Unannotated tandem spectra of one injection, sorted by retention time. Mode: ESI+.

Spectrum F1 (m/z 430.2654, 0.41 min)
133.0850 : 556
195.0353 : 673
259.0230 : 467
309.1987 : 406
370.1553 : 406
412.1236 : 469
413.1619 : 738
413.2445 : 483
421.7503 : 542
430.2628 : 999

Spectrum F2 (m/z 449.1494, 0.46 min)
104.9929 : 59
120.9656 : 113
202.9689 : 384
268.9990 : 47
284.9724 : 999
285.0080 : 71
337.0270 : 106
366.9719 : 100
367.0800 : 75
449.1505 : 107

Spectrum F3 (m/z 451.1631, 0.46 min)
96.9225 : 443
112.8958 : 999
114.8947 : 520
270.8309 : 456
286.9732 : 704
294.8712 : 476
333.0810 : 379
350.0831 : 389
369.1192 : 399
391.0797 : 411

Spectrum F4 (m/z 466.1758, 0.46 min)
120.9613 : 366
202.9658 : 250
219.9509 : 269
226.0197 : 273
300.9488 : 315
301.9504 : 646
337.0233 : 786
393.0833 : 810
449.1468 : 618
466.1754 : 999

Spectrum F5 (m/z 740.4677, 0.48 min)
136.9372 : 219
194.0036 : 126
308.8616 : 122
312.8424 : 159
316.9245 : 369
332.8943 : 461
338.6922 : 133
490.8513 : 120
606.7838 : 133
740.4622 : 999

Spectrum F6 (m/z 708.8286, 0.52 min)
136.9405 : 265
218.9437 : 159
234.9177 : 565
316.9214 : 587
332.8956 : 630
414.8980 : 437
512.8763 : 796
528.8497 : 129
610.8536 : 999
708.8301 : 422

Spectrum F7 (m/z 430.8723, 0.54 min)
136.9402 : 951
234.9176 : 999
332.8951 : 656
430.8728 : 80

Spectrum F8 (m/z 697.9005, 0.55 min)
208.0128 : 644
234.9152 : 470
305.8696 : 252
305.9902 : 355
403.9703 : 899
501.8268 : 380
501.9445 : 405
599.7949 : 270
599.9260 : 999
697.8962 : 948

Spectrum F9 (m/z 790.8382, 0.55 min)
234.9166 : 713
316.9196 : 999
332.8925 : 682
496.9073 : 602
512.8768 : 746
594.8761 : 990
610.8618 : 819
692.8080 : 423
692.8663 : 564
692.9211 : 590

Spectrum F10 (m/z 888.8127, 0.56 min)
176.8729 : 498
316.9208 : 338
332.8990 : 692
414.8806 : 425
594.8657 : 866
692.7309 : 500
692.8633 : 999
708.8273 : 404
790.8271 : 427
888.8179 : 339

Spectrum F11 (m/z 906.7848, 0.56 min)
176.8759 : 424
514.8402 : 933
528.8543 : 533
530.8415 : 449
612.8397 : 999
710.7880 : 664
710.8662 : 577
808.7363 : 677
808.8100 : 616
906.7839 : 610

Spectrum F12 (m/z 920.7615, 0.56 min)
176.8722 : 249
332.8923 : 635
430.8772 : 306
528.7537 : 246
528.8524 : 999
626.7564 : 268
626.8151 : 638
724.7038 : 289
890.8056 : 560
920.7579 : 685

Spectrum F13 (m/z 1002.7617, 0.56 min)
234.9144 : 395
610.7876 : 425
626.8270 : 861
708.7823 : 915
806.6636 : 976
806.8259 : 732
844.6528 : 999
904.7280 : 517
930.6359 : 524

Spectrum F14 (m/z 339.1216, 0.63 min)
158.9934 : 67
197.1001 : 56
215.0135 : 65
251.0340 : 56
256.9630 : 408
279.1310 : 89
294.1893 : 114
297.1399 : 122
321.2019 : 207
339.1222 : 999

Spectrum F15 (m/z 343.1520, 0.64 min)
57.0726 : 15
123.0468 : 30
137.0581 : 16
163.0731 : 34
171.1046 : 18
237.1686 : 10
243.0981 : 37
290.2347 : 80
298.2083 : 35
343.1520 : 999

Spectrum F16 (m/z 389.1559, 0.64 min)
116.9681 : 297
134.9793 : 37
195.0354 : 999
371.0538 : 204
389.1586 : 293

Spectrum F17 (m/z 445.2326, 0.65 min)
59.0639 : 398
116.9741 : 22
195.0387 : 17
217.0204 : 22
285.0844 : 20
385.0881 : 47
427.1682 : 12
445.2332 : 999

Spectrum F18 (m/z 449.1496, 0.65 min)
163.0139 : 36
337.0220 : 517
393.0874 : 999
449.1499 : 807

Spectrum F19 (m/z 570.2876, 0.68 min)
116.9683 : 124
195.0362 : 999
570.2903 : 697

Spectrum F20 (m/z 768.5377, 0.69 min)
376.2612 : 999
393.2878 : 712
751.5143 : 133
768.5414 : 195

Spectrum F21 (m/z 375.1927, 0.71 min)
116.9656 : 46
181.1696 : 148
232.9879 : 49
314.9835 : 94
315.1342 : 94
315.2031 : 113
357.1719 : 40
357.1932 : 40
357.2465 : 151
375.1949 : 999

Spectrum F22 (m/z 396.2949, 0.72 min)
295.2090 : 31
378.2666 : 124
379.2686 : 999
396.2960 : 123

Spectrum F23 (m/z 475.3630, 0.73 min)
59.0634 : 19
100.1138 : 83
195.0347 : 30
376.2596 : 538
377.2585 : 65
414.9505 : 23
415.2092 : 203
457.2936 : 24
475.3639 : 999

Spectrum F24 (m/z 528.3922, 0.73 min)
153.1046 : 160
153.1387 : 999
195.0353 : 89
334.2007 : 197
334.2488 : 66
440.4091 : 67
528.3885 : 819

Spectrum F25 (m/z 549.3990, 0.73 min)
156.1381 : 52
302.1832 : 55
376.2607 : 999
531.3896 : 61
549.4007 : 503

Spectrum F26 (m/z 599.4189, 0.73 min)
223.2164 : 109
224.1640 : 999
224.2211 : 93
376.2611 : 31
581.2234 : 84
599.4203 : 250

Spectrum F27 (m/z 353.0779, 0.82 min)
59.0638 : 46
148.8876 : 53
219.0355 : 42
232.9825 : 294
293.0045 : 247
293.1791 : 47
317.1786 : 153
335.1155 : 47
335.1888 : 43
353.0795 : 999

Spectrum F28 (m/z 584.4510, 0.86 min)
116.9675 : 78
195.0361 : 251
209.1999 : 999
372.0561 : 129
390.2445 : 82
390.2696 : 106
524.3324 : 85
566.0795 : 69
566.3773 : 89
584.4461 : 364

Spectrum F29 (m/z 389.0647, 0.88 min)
116.9683 : 323
134.9792 : 44
195.0363 : 999
371.0557 : 168
389.0651 : 54

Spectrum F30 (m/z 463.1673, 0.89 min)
57.0728 : 46
195.0344 : 71
297.0359 : 52
351.0399 : 114
351.0582 : 63
351.0717 : 38
407.1007 : 999
407.1271 : 41
463.1634 : 837

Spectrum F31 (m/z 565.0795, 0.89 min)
195.0360 : 218
310.9982 : 43
329.0066 : 135
353.0435 : 42
371.0540 : 999
565.0805 : 61

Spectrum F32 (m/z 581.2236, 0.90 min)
116.9678 : 105
195.0362 : 999
581.2222 : 509

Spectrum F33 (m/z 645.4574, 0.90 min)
89.0612 : 150
133.0909 : 46
195.0374 : 138
270.2024 : 777
277.2194 : 66
333.1726 : 145
351.1849 : 260
585.0723 : 192
610.3284 : 49
645.4595 : 999

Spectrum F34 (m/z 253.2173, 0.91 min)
59.0634 : 386
114.9531 : 34
116.9685 : 739
134.9789 : 55
195.0359 : 999
197.1174 : 31
235.2163 : 146

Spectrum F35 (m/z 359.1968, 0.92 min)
116.0515 : 126
256.9601 : 338
257.1591 : 38
299.0053 : 203
299.2022 : 122
341.1799 : 390
341.2138 : 999
359.1945 : 917

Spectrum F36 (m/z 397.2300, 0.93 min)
101.0633 : 116
149.0234 : 498
150.0273 : 227
319.1976 : 683
336.2792 : 127
337.2052 : 999
355.1326 : 131
379.2758 : 395
379.3092 : 146
380.2326 : 756

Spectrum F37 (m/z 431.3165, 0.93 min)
116.9693 : 208
134.9782 : 50
195.0352 : 820
237.0833 : 999
237.1175 : 37
371.1855 : 32
395.2966 : 82

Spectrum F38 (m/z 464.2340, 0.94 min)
154.1219 : 89
165.0304 : 57
195.0353 : 48
241.0654 : 43
270.2064 : 534
297.1231 : 45
353.1881 : 170
391.1391 : 141
447.2073 : 999
464.2348 : 68

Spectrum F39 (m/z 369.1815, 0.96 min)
57.0722 : 35
83.0508 : 157
175.0122 : 31
257.0567 : 129
309.1605 : 35
313.1194 : 999
369.1826 : 545

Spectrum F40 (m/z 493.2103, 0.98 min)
175.0144 : 131
331.1286 : 491
339.0339 : 141
377.0886 : 183
387.1921 : 280
393.0856 : 101
395.1016 : 516
433.1516 : 288
451.1628 : 935
493.2117 : 999

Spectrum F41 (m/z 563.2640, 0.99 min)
59.0640 : 229
195.0367 : 113
260.9973 : 14
337.0238 : 19
371.0549 : 16
393.0856 : 19
403.1155 : 9
449.1491 : 20
561.4931 : 11
563.2640 : 999

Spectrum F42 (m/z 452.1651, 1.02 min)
332.1331 : 549
340.0337 : 287
378.1029 : 191
388.1980 : 158
395.0963 : 284
396.1005 : 625
407.1561 : 108
434.1558 : 223
434.8909 : 149
452.1680 : 999

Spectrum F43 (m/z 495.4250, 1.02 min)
59.0664 : 214
177.1147 : 84
195.0394 : 88
333.1404 : 130
396.1070 : 158
435.1601 : 165
437.3669 : 165
453.1826 : 236
477.2978 : 104
495.4240 : 999

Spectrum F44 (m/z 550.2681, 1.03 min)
102.0928 : 20
195.0328 : 11
260.9944 : 26
337.0256 : 46
393.0912 : 108
449.1504 : 334
494.2080 : 169
550.2719 : 999

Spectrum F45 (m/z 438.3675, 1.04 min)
319.1936 : 331
385.3144 : 260
386.3134 : 278
397.1175 : 999
402.3372 : 253
403.3148 : 205
403.3416 : 157
415.1369 : 122
421.2075 : 148
438.3730 : 998

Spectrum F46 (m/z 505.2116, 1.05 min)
154.9939 : 30
195.0372 : 34
251.2117 : 135
260.9938 : 59
337.0253 : 201
393.0869 : 999
449.1463 : 538
449.1667 : 75
449.1884 : 52
505.2063 : 273

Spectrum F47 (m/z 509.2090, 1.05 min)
337.0241 : 388
393.0877 : 999
449.1505 : 775

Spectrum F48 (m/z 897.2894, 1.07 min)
337.0214 : 50
393.0887 : 615
449.1514 : 701
894.4052 : 35
897.2911 : 999

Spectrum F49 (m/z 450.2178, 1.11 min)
260.9937 : 35
337.0249 : 247
338.0281 : 304
393.0871 : 250
394.0902 : 999

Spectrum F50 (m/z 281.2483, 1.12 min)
127.0855 : 839
147.1164 : 516
151.0286 : 718
155.0657 : 662
161.0973 : 675
163.1449 : 543
180.0776 : 999
240.1295 : 494
245.2353 : 666
263.2487 : 690

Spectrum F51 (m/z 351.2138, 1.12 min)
127.0855 : 73
133.0270 : 77
185.0762 : 259
193.0641 : 649
193.0823 : 105
195.1512 : 141
197.1311 : 71
233.0585 : 282
259.0816 : 135
277.0856 : 999

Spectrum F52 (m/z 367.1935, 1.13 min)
59.0645 : 142
149.0246 : 124
201.0499 : 251
201.0754 : 234
224.1122 : 114
307.1816 : 155
309.0366 : 200
325.1826 : 137
349.2742 : 416
367.1902 : 999

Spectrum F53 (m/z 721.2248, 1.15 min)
217.0172 : 628
471.1359 : 326
471.1703 : 36
527.1934 : 335
579.1612 : 24
645.0864 : 19
659.1855 : 51
661.1336 : 26
721.2217 : 999

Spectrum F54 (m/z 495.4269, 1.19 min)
59.0652 : 181
184.0731 : 124
195.0351 : 63
216.9509 : 19
418.1218 : 26
435.2056 : 18
437.3706 : 191
467.3649 : 27
478.2828 : 46
495.4295 : 999

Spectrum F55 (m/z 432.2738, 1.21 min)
135.0802 : 405
191.1052 : 941
195.0365 : 751
196.0383 : 282
209.1184 : 359
237.0858 : 838
238.0844 : 472
239.0720 : 293
265.1833 : 999
432.2673 : 952

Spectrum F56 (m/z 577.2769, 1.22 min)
59.0660 : 130
195.0292 : 45
393.0765 : 76
429.0127 : 53
467.1479 : 30
467.1673 : 217
517.1841 : 92
517.2437 : 58
521.1393 : 29
577.2770 : 999

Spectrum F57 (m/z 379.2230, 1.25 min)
149.0234 : 999
213.0744 : 78
214.9537 : 87
249.0726 : 187
256.9977 : 142
258.9462 : 76
319.2560 : 64
337.1740 : 65
337.2283 : 65
361.1984 : 315

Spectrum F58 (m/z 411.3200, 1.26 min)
101.0797 : 32
130.0490 : 45
147.0780 : 46
149.0235 : 68
150.0284 : 49
195.0347 : 48
217.0170 : 999
277.0846 : 37
394.2307 : 86
411.3210 : 312

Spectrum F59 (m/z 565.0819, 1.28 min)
116.9688 : 35
195.0360 : 267
310.9984 : 52
329.0081 : 137
353.0443 : 34
371.0550 : 999
565.0851 : 54

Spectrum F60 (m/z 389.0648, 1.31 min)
116.9685 : 324
134.9783 : 41
195.0360 : 999
371.0549 : 180
389.0660 : 49

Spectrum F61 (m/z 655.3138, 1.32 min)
181.0270 : 11
195.0367 : 13
313.1176 : 44
369.1797 : 51
487.1318 : 24
543.1929 : 109
595.1624 : 18
595.1861 : 14
599.2572 : 248
655.3171 : 999

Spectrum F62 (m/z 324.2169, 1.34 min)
130.1552 : 170
139.0156 : 154
139.1119 : 220
149.0239 : 466
205.0890 : 428
279.1635 : 250
282.1807 : 345
306.2370 : 327
306.2642 : 458
324.2210 : 999

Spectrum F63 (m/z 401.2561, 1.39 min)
199.0735 : 98
200.0744 : 41
201.0783 : 96
289.0685 : 184
296.1933 : 37
296.9549 : 55
299.1595 : 120
300.1615 : 92
301.1696 : 275
401.2576 : 999

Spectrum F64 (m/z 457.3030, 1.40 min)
58.8955 : 19
59.0644 : 397
199.0758 : 17
397.1066 : 16
399.2527 : 104
401.0418 : 49
413.0357 : 16
457.3015 : 999

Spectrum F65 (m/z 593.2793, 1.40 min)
116.9685 : 106
195.0359 : 999
299.1632 : 32
399.2490 : 116
593.2817 : 450

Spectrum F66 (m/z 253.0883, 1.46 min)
59.0644 : 470
88.9385 : 35
116.9684 : 757
134.9800 : 57
152.9878 : 35
195.0360 : 999
253.0893 : 81

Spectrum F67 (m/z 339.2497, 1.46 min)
83.0860 : 88
158.9958 : 101
239.0777 : 74
256.9688 : 999
271.1524 : 79
274.9726 : 106
279.2407 : 107
293.2163 : 165
297.1266 : 110
321.1918 : 86

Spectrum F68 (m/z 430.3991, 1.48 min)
59.0657 : 778
85.0343 : 37
112.0909 : 42
116.9697 : 86
195.0374 : 55
236.0718 : 122
371.2222 : 306
395.3100 : 197
412.2866 : 282
430.3980 : 999

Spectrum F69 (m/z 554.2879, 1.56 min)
365.2303 : 53
371.0963 : 51
413.2702 : 999
494.2578 : 64
554.2902 : 706

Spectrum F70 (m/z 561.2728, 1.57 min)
165.0311 : 91
339.0386 : 92
395.1033 : 340
451.1641 : 999
561.2737 : 585

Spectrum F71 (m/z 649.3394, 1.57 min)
59.0636 : 102
104.1072 : 12
195.0364 : 40
455.3396 : 35
507.2016 : 132
630.9824 : 85
631.4254 : 41
649.3412 : 999

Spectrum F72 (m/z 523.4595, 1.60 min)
184.0717 : 296
195.0377 : 635
251.1289 : 115
273.1841 : 421
462.1850 : 235
463.1954 : 235
463.2380 : 549
465.3968 : 707
505.3423 : 164
523.4551 : 999

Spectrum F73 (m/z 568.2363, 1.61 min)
161.9642 : 82
343.1944 : 559
343.2152 : 138
361.2753 : 58
479.1970 : 242
508.1478 : 51
525.1907 : 232
525.2204 : 35
540.2445 : 366
568.2375 : 999

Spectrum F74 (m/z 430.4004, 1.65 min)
59.0638 : 600
166.0862 : 66
167.0887 : 44
195.0369 : 57
268.1667 : 43
310.1956 : 37
370.2414 : 61
389.2344 : 44
395.3164 : 32
430.3999 : 999

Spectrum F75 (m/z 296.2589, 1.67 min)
84.0852 : 52
116.9680 : 112
149.0209 : 69
195.0435 : 458
237.0804 : 87
238.0871 : 58
254.1419 : 120
264.2411 : 123
279.2239 : 63
296.2564 : 999

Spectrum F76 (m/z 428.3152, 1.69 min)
120.0817 : 152
166.0853 : 154
263.2412 : 58
267.1627 : 999
285.1773 : 111
308.1937 : 59
327.1840 : 278
327.2257 : 38
387.2375 : 41
428.3193 : 389

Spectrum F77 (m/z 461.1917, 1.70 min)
148.8908 : 104
195.0343 : 130
232.9824 : 484
250.9945 : 120
267.1624 : 57
461.1914 : 999

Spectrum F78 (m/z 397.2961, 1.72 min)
57.0779 : 373
83.0677 : 225
149.0244 : 954
150.0279 : 504
165.0943 : 476
193.1368 : 458
262.1514 : 999
271.1529 : 610
380.2088 : 241
380.2437 : 642

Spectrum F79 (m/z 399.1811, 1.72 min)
57.0785 : 46
59.0730 : 28
98.9732 : 37
199.0697 : 121
256.9577 : 20
317.1753 : 214
338.9676 : 113
339.0449 : 158
399.1806 : 999

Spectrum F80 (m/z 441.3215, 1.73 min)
157.1058 : 63
223.1485 : 75
253.0271 : 80
441.3155 : 999

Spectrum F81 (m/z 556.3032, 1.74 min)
104.1075 : 44
184.0737 : 75
373.1092 : 47
415.2849 : 999
480.3435 : 41
496.2458 : 76
497.3411 : 146
498.3481 : 499
526.3027 : 147
556.3074 : 700

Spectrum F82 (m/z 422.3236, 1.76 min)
195.0384 : 238
327.0414 : 51
363.2480 : 619
404.2390 : 113
404.3028 : 85
405.2390 : 199
405.2677 : 28
422.3275 : 999

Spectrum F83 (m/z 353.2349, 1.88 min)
146.8743 : 55
148.8879 : 86
232.9813 : 145
293.0046 : 144
293.1788 : 999
311.1853 : 61
311.2058 : 34
335.2939 : 49
353.2345 : 63

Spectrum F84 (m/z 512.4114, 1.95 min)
133.0859 : 67
184.0737 : 815
185.0768 : 400
186.0785 : 218
344.1989 : 211
454.2978 : 54
480.3473 : 96
494.3504 : 93
495.3901 : 405
512.4144 : 999

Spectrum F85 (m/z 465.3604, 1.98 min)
159.0791 : 72
195.0362 : 218
213.0493 : 62
345.1956 : 145
345.2202 : 211
401.3558 : 85
429.3209 : 88
429.3360 : 218
447.3442 : 459
465.3636 : 999

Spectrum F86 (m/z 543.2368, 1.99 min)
104.1079 : 47
239.0033 : 107
343.1960 : 343
349.2130 : 999
487.1651 : 102
543.2304 : 270

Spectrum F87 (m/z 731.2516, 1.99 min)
232.9816 : 35
324.9105 : 97
343.1932 : 39
427.0130 : 895
445.0213 : 109
537.2228 : 307
713.2531 : 67
731.2536 : 999

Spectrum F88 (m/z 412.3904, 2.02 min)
59.0630 : 290
71.0881 : 49
217.0176 : 999
218.0206 : 869
260.1447 : 47
344.1964 : 72
371.1627 : 112
395.3137 : 219
395.3343 : 155
412.3860 : 276

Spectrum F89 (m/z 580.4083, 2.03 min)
104.1081 : 41
184.0734 : 130
439.2857 : 50
504.3451 : 58
522.3540 : 999
537.2574 : 65
580.4072 : 98

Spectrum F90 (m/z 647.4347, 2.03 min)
184.0749 : 63
343.1943 : 999
367.1326 : 32
587.2689 : 41
588.3077 : 30
629.4183 : 51

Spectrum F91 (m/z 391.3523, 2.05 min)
59.0631 : 999
116.9690 : 164
149.0247 : 609
151.0728 : 86
167.0368 : 90
195.0335 : 112
196.0419 : 114
197.0438 : 82
319.1932 : 135
391.3520 : 643

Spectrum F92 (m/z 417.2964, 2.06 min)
145.1138 : 11
153.0523 : 7
223.0958 : 13
319.1914 : 58
335.1884 : 11
376.2781 : 17
417.2978 : 999

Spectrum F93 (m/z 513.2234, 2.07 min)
146.8722 : 21
148.8889 : 35
190.9336 : 8
232.9823 : 234
250.9938 : 23
319.1956 : 163
393.1084 : 9
457.1511 : 43
511.6039 : 10
513.2248 : 999

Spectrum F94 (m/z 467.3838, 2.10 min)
59.0628 : 666
449.2696 : 27
467.3851 : 999

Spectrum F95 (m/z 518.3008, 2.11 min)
104.1061 : 72
161.0267 : 68
319.1982 : 63
327.2920 : 107
457.1867 : 190
457.2042 : 253
458.3075 : 101
459.2513 : 534
477.1866 : 720
518.2994 : 999

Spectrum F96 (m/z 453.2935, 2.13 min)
62.9853 : 400
85.0334 : 129
156.9548 : 117
217.0180 : 999
259.0642 : 774
259.0793 : 452
319.1958 : 501

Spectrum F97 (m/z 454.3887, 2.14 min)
59.0638 : 44
85.1089 : 84
149.0214 : 55
165.0879 : 59
293.2129 : 39
313.2750 : 120
409.3358 : 510
433.7420 : 48
437.2569 : 48
454.3860 : 999

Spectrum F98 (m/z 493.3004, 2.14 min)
104.1095 : 137
136.9315 : 174
184.0715 : 166
192.9596 : 140
240.0997 : 69
266.2848 : 120
433.1889 : 115
433.2050 : 108
471.7806 : 400
493.3042 : 999

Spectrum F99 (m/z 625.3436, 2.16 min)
217.0183 : 454
431.3146 : 999
625.3470 : 639

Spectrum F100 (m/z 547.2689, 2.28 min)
59.0642 : 301
146.9816 : 30
195.0371 : 61
342.3065 : 28
427.0149 : 61
444.2465 : 26
487.0264 : 18
487.2175 : 17
488.2821 : 98
547.2704 : 999

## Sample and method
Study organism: Homo sapiens/Rattus norvegicus
Study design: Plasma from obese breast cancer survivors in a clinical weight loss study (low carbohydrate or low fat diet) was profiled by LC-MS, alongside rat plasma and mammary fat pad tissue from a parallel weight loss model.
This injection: method: QTOF positive mode
Title: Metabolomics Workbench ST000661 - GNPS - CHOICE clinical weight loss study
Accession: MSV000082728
